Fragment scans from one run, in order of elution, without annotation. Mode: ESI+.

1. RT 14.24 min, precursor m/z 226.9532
<peaks>
111.079; 100
158.961; 79
110.105; 66
145.957; 62
185.205; 54
138.967; 50
143.961; 50
209.112; 50
90.974; 49
167.066; 47
</peaks>

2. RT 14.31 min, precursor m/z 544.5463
<peaks>
135.003; 100
310.310; 90
542.471; 40
167.992; 33
150.126; 31
156.139; 30
542.571; 26
544.542; 25
270.975; 23
506.318; 22
</peaks>

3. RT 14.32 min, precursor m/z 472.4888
<peaks>
472.483; 100
265.961; 27
135.004; 23
226.947; 22
469.367; 21
470.367; 20
200.954; 17
470.480; 16
163.057; 16
432.965; 15
</peaks>

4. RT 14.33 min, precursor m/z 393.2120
<peaks>
393.211; 100
243.952; 14
261.110; 12
228.240; 12
391.197; 11
315.392; 10
172.112; 10
312.324; 10
189.049; 10
158.963; 9
</peaks>

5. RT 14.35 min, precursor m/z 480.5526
<peaks>
480.548; 100
199.184; 16
217.192; 10
156.140; 10
478.407; 7
478.349; 6
228.264; 5
217.105; 5
230.249; 5
440.371; 5
</peaks>

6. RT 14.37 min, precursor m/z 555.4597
<peaks>
555.456; 100
352.890; 30
513.405; 26
264.273; 25
135.005; 21
552.465; 18
553.444; 18
552.563; 18
173.118; 15
553.399; 15
</peaks>

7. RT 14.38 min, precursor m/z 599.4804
<peaks>
597.461; 100
226.951; 48
116.052; 45
597.625; 41
558.554; 38
597.509; 34
597.660; 33
596.391; 33
400.422; 30
150.129; 29
</peaks>

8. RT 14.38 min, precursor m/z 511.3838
<peaks>
508.580; 100
509.583; 84
511.377; 27
509.424; 13
469.331; 11
175.038; 9
509.348; 9
508.491; 9
265.974; 8
270.313; 8
</peaks>

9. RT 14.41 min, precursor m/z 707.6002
<peaks>
150.129; 100
707.595; 34
704.554; 19
481.259; 18
703.719; 18
286.277; 16
350.920; 16
705.534; 16
384.146; 15
575.527; 14
</peaks>

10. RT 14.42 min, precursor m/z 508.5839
<peaks>
508.581; 100
282.281; 15
254.246; 10
506.477; 7
310.316; 7
506.439; 6
236.234; 6
505.449; 6
208.209; 5
217.119; 5
</peaks>

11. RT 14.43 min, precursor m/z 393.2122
<peaks>
393.210; 100
226.950; 13
248.142; 10
175.953; 9
176.978; 9
377.208; 9
158.963; 8
364.177; 8
87.033; 8
280.272; 8
</peaks>

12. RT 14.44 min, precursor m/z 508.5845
<peaks>
508.577; 100
282.283; 16
254.248; 12
301.292; 6
175.043; 6
489.502; 5
90.908; 5
300.289; 5
272.257; 5
308.136; 5
</peaks>

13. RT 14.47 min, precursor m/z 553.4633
<peaks>
553.458; 100
551.629; 31
550.625; 16
264.265; 8
534.529; 7
550.538; 6
515.432; 5
551.422; 5
265.268; 5
270.320; 5
</peaks>

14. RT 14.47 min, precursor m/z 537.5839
<peaks>
537.579; 100
284.295; 42
285.304; 11
326.338; 10
534.472; 10
492.545; 8
495.371; 7
534.503; 7
283.278; 7
282.277; 6
</peaks>

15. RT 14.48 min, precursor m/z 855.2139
<peaks>
150.127; 100
855.205; 46
789.499; 29
328.230; 16
786.505; 15
354.186; 15
732.441; 14
561.482; 14
238.045; 14
135.007; 14
</peaks>

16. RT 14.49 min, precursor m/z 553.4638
<peaks>
553.459; 100
551.629; 25
550.626; 22
551.436; 8
511.393; 6
298.341; 5
420.888; 5
151.126; 5
534.508; 4
150.132; 4
</peaks>

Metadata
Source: Veillonella oral taxon 158
Mass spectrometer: maXis
Run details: material: biofilm extract
Title: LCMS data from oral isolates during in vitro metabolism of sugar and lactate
